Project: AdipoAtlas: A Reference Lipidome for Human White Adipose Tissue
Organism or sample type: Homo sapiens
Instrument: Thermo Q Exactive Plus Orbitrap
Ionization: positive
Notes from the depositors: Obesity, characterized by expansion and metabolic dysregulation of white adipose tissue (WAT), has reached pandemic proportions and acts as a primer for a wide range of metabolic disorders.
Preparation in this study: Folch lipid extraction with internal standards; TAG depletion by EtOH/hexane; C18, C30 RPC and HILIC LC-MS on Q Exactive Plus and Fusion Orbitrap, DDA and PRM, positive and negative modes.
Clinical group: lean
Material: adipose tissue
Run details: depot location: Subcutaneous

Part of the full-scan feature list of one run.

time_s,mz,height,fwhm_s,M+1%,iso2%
1103,612.556,7.4e5,6,-,-
1103,445.970,5.0e5,21,-,-
1103,657.467,6.0e5,12,-,-
1104,605.454,3.6e6,13,34,9
1104,285.242,3.1e6,10,24,-
1104,524.540,2.7e6,9,-,-
1104,796.617,2.3e6,21,-,-
1104,177.055,2.1e6,16,-,-
1104,634.540,1.7e6,10,45,12
1104,776.558,1.5e6,9,62,-
1104,541.483,7.6e5,10,45,18
1104,1130.959,5.6e5,7,35,-
1105,141.000,4.1e6,5,-,-
1105,232.119,9.9e5,39,-,-
1105,666.514,8.8e5,10,-,-
1106,567.498,3.1e6,10,37,9
1106,593.514,2.0e6,11,42,12
1106,525.543,1.0e6,8,-,-
1106,125.986,8.9e5,61,-,-
1107,313.273,5.7e6,10,26,-
1107,339.289,4.2e6,11,25,-
1107,576.571,6.5e5,11,54,-
1107,146.980,3.0e6,23,-,-
1107,1181.986,1.3e6,9,91,33
1107,638.571,1.2e6,9,45,-
1107,686.571,1.2e6,8,46,-
1107,210.058,9.4e5,134,-,-
1108,660.556,4.2e6,10,45,11
1108,665.511,2.3e6,11,-,-
1108,1155.971,1.5e6,10,79,-
1108,821.624,1.0e6,21,-,-
1108,691.527,6.1e5,11,47,-
1108,797.652,5.4e5,25,-,-
1108,159.011,1.9e6,4,-,-
1108,801.619,8.5e5,38,31,-
1109,839.635,9.5e5,15,-,-
1109,214.084,1.4e6,13,-,-
1110,550.556,5.9e6,10,39,9
1110,745.621,2.5e6,16,47,-
1110,772.611,2.6e6,11,21,-
